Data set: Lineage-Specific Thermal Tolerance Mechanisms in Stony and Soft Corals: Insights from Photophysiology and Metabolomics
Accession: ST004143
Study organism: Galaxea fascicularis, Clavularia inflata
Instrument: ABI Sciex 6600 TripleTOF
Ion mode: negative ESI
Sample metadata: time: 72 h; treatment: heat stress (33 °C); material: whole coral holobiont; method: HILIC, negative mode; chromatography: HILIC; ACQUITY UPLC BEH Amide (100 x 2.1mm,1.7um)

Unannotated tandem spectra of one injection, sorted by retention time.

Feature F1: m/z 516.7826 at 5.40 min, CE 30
mz_values = np.array([276.8626, 320.8255, 378.7675, 460.7467])
intensity_values = np.array([334, 999, 43, 48])

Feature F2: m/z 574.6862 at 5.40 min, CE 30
mz_values = np.array([236.8611, 374.7694, 374.7961, 450.7172, 474.7253, 512.6729, 512.7089])
intensity_values = np.array([57, 854, 71, 78, 400, 999, 83])

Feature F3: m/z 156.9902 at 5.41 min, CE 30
mz_values = np.array([59.0150])
intensity_values = np.array([999])

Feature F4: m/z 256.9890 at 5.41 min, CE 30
mz_values = np.array([59.0144, 60.9934, 114.9762])
intensity_values = np.array([999, 67, 54])

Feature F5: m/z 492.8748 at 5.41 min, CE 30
mz_values = np.array([59.0138, 156.9891, 159.0006, 198.8952, 198.9483, 252.8910, 294.8972, 296.8829, 296.9061, 368.8265])
intensity_values = np.array([384, 999, 77, 43, 455, 452, 539, 424, 291, 266])

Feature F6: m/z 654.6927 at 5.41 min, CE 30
mz_values = np.array([334.8327, 394.8767, 414.7622, 432.7921, 432.8159, 458.7338, 516.6552, 516.6855, 530.6769, 530.6974])
intensity_values = np.array([927, 225, 178, 163, 999, 505, 159, 119, 121, 181])

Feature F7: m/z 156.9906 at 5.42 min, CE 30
mz_values = np.array([59.0152])
intensity_values = np.array([999])

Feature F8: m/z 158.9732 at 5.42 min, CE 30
mz_values = np.array([59.0144, 60.9933])
intensity_values = np.array([999, 149])

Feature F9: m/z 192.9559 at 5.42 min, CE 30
mz_values = np.array([59.0167, 76.9694, 94.9805])
intensity_values = np.array([194, 999, 293])

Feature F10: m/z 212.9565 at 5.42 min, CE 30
mz_values = np.array([59.0148])
intensity_values = np.array([999])

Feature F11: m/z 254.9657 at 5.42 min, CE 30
mz_values = np.array([59.0143])
intensity_values = np.array([999])

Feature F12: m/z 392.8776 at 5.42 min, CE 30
mz_values = np.array([59.0127, 156.9912, 230.9123, 236.8582, 238.8536])
intensity_values = np.array([999, 517, 184, 336, 375])

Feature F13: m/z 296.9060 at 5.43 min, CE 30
mz_values = np.array([59.0141, 100.9748, 116.9557, 198.8980])
intensity_values = np.array([999, 200, 47, 303])

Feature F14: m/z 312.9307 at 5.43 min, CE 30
mz_values = np.array([59.0140, 59.0223, 116.9481, 158.9638])
intensity_values = np.array([887, 237, 999, 388])

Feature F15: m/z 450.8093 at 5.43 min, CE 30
mz_values = np.array([59.0139, 156.9898, 254.8647])
intensity_values = np.array([517, 999, 109])

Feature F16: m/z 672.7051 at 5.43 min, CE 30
mz_values = np.array([334.8972, 376.7845, 378.8798, 432.7251, 474.7480, 474.7603, 476.7520, 512.6686, 512.6910, 530.6953])
intensity_values = np.array([135, 163, 215, 131, 115, 115, 92, 274, 999, 364])

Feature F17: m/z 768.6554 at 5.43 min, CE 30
mz_values = np.array([474.7520, 528.7020, 528.7233, 570.7275, 570.7416, 572.7169, 572.7372, 626.6821, 644.6603, 668.6879])
intensity_values = np.array([356, 500, 667, 260, 260, 521, 260, 999, 276, 469])

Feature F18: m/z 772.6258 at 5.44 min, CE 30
mz_values = np.array([512.6835, 514.6678, 514.6863, 568.6562, 610.6614, 612.6628, 630.7038, 648.6121, 648.6272, 666.6353])
intensity_values = np.array([999, 300, 500, 973, 436, 737, 277, 618, 590, 399])

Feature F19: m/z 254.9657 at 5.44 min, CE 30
mz_values = np.array([59.0151])
intensity_values = np.array([999])

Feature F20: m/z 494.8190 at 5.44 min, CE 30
mz_values = np.array([59.0141, 156.9892, 201.0226, 236.8610, 254.8941, 334.8371])
intensity_values = np.array([48, 82, 63, 999, 43, 237])

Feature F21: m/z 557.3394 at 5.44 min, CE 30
mz_values = np.array([59.0133, 156.9919, 236.8655, 334.8378, 335.8493, 350.8703, 459.7336, 513.3135, 557.3387])
intensity_values = np.array([62, 151, 248, 221, 37, 113, 86, 274, 999])

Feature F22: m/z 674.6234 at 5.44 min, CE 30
mz_values = np.array([156.9840, 416.8517, 432.7431, 512.6631, 512.6859, 514.6914, 568.6400, 568.6696])
intensity_values = np.array([71, 172, 78, 128, 999, 916, 201, 246])

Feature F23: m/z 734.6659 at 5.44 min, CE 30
mz_values = np.array([512.6849, 530.6960, 530.7260, 610.6418, 610.6677, 628.7060])
intensity_values = np.array([999, 84, 238, 135, 180, 137])

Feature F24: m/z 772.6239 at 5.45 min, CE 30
mz_values = np.array([156.9893, 512.6802, 512.7088, 514.6918, 612.6135, 612.6431, 612.6766, 648.6391, 666.6369, 710.6154])
intensity_values = np.array([230, 581, 249, 416, 272, 182, 999, 560, 853, 196])

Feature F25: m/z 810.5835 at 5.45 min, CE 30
mz_values = np.array([516.6788, 516.7681, 570.6569, 612.6552, 650.5928, 650.6129, 686.5945, 710.6341])
intensity_values = np.array([51, 153, 267, 166, 999, 114, 176, 239])

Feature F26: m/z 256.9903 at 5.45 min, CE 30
mz_values = np.array([59.0149, 60.9945, 114.9792])
intensity_values = np.array([999, 95, 81])

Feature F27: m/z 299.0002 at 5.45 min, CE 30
mz_values = np.array([59.0138, 98.9499, 100.9803, 157.0377, 201.0198, 236.8618])
intensity_values = np.array([913, 665, 40, 105, 113, 999])

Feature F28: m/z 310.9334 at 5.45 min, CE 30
mz_values = np.array([59.0143])
intensity_values = np.array([999])

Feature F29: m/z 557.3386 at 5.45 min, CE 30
mz_values = np.array([156.9848, 157.9939, 236.8572, 334.8370, 352.8654, 433.8279, 513.2869, 513.3162, 557.3368])
intensity_values = np.array([86, 215, 999, 969, 321, 356, 77, 503, 847])

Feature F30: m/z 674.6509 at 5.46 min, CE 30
mz_values = np.array([318.8622, 336.8759, 416.8348, 512.6890, 514.6678, 514.6927, 568.6561])
intensity_values = np.array([72, 196, 164, 999, 303, 243, 351])

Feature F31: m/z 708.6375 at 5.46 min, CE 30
mz_values = np.array([512.6655, 548.6672, 584.6310])
intensity_values = np.array([999, 207, 427])

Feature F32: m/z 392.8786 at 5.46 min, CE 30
mz_values = np.array([59.0139, 156.9895, 236.8588, 238.8622, 238.8769, 268.8699, 336.8083])
intensity_values = np.array([999, 226, 97, 167, 111, 111, 50])

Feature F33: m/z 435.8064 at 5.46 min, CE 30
mz_values = np.array([116.9585, 236.8587])
intensity_values = np.array([999, 646])

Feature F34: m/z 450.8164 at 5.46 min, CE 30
mz_values = np.array([59.0145, 156.9876])
intensity_values = np.array([327, 999])

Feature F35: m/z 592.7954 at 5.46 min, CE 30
mz_values = np.array([236.8587, 296.9091, 296.9298, 299.0003, 334.8369, 350.8701, 352.8456, 352.8716, 432.7978, 432.8155])
intensity_values = np.array([222, 189, 59, 71, 999, 64, 64, 122, 64, 195])

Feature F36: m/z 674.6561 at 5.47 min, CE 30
mz_values = np.array([318.8672, 416.8533, 474.7027, 476.7495, 512.6849, 512.6968, 514.6551, 514.6860, 568.6680, 612.6287])
intensity_values = np.array([146, 133, 142, 142, 701, 815, 185, 999, 156, 202])

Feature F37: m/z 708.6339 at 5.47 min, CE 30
mz_values = np.array([59.0120, 512.6824, 548.6853, 584.6133])
intensity_values = np.array([92, 999, 376, 291])

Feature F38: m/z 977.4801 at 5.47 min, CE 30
mz_values = np.array([977.4778, 977.5443])
intensity_values = np.array([999, 51])

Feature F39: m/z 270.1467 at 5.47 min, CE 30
mz_values = np.array([59.0147, 123.0588])
intensity_values = np.array([999, 40])

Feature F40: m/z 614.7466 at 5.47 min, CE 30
mz_values = np.array([220.8930, 320.8295, 418.7988, 514.6606, 514.6932])
intensity_values = np.array([319, 115, 286, 97, 999])

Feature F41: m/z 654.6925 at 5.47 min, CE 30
mz_values = np.array([59.0147, 334.8358, 350.8752, 352.8599, 432.8084, 458.7346, 488.7769, 514.6769])
intensity_values = np.array([63, 285, 92, 92, 999, 246, 73, 112])

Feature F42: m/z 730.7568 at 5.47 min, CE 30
mz_values = np.array([374.7615, 374.7914, 436.8054, 436.8347, 472.7499, 472.7662, 490.7754, 506.7456, 570.7061, 570.7271])
intensity_values = np.array([274, 547, 739, 148, 461, 999, 157, 159, 760, 760])

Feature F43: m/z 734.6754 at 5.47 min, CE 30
mz_values = np.array([432.7368, 512.6509, 512.6859, 512.7122, 514.8202, 530.7144, 530.7396, 572.7634, 574.7146, 628.6830])
intensity_values = np.array([540, 176, 999, 353, 59, 329, 120, 310, 249, 520])

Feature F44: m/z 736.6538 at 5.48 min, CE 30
mz_values = np.array([416.8388, 512.6589, 512.6893, 514.6817, 514.6984, 568.6443, 568.6684, 612.6475, 612.6937, 630.6661])
intensity_values = np.array([207, 115, 374, 173, 662, 999, 242, 189, 189, 191])

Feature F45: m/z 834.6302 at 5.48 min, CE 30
mz_values = np.array([610.6710, 612.6498, 666.6077, 666.6576, 710.6127, 728.6384, 736.5881])
intensity_values = np.array([554, 999, 463, 811, 120, 242, 852])

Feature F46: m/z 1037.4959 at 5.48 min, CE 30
mz_values = np.array([721.2459, 977.4793, 977.5276])
intensity_values = np.array([244, 999, 217])

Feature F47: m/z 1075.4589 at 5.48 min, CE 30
mz_values = np.array([977.4802, 1015.4124, 1015.4516])
intensity_values = np.array([122, 999, 937])

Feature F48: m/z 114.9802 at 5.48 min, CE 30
mz_values = np.array([59.0146])
intensity_values = np.array([999])

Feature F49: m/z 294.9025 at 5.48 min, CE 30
mz_values = np.array([59.0134, 98.9470, 100.9450, 170.8891])
intensity_values = np.array([999, 58, 52, 119])

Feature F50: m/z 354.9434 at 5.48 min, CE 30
mz_values = np.array([59.0142, 114.9769, 156.9891, 158.9602, 159.0139])
intensity_values = np.array([999, 50, 134, 185, 72])

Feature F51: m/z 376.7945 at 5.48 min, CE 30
mz_values = np.array([59.0141, 98.9467, 182.9225, 236.8575, 238.8568])
intensity_values = np.array([133, 188, 128, 340, 999])

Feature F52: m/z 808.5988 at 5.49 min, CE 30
mz_values = np.array([610.6512, 612.6510, 666.6494, 684.6371])
intensity_values = np.array([478, 120, 999, 253])

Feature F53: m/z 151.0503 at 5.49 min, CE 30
mz_values = np.array([76.9684])
intensity_values = np.array([999])

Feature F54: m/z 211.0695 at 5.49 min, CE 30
mz_values = np.array([59.0131, 124.0137])
intensity_values = np.array([153, 999])

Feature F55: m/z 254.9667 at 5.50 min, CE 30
mz_values = np.array([59.0144])
intensity_values = np.array([999])

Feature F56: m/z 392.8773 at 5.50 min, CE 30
mz_values = np.array([59.0142, 156.9899, 198.8954, 236.8598, 238.8493, 238.8666, 336.8206])
intensity_values = np.array([999, 436, 134, 97, 98, 220, 116])

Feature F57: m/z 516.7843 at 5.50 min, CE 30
mz_values = np.array([318.8598, 320.8202, 320.8310])
intensity_values = np.array([332, 222, 999])

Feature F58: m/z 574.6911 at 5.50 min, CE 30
mz_values = np.array([236.8506, 374.7726, 376.7721, 376.7797, 474.7111, 512.6688, 512.6887])
intensity_values = np.array([58, 999, 220, 147, 274, 399, 370])

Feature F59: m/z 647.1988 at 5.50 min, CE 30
mz_values = np.array([587.1776])
intensity_values = np.array([999])

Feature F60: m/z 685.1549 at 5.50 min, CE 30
mz_values = np.array([587.1817, 587.2433, 625.1423])
intensity_values = np.array([999, 79, 102])
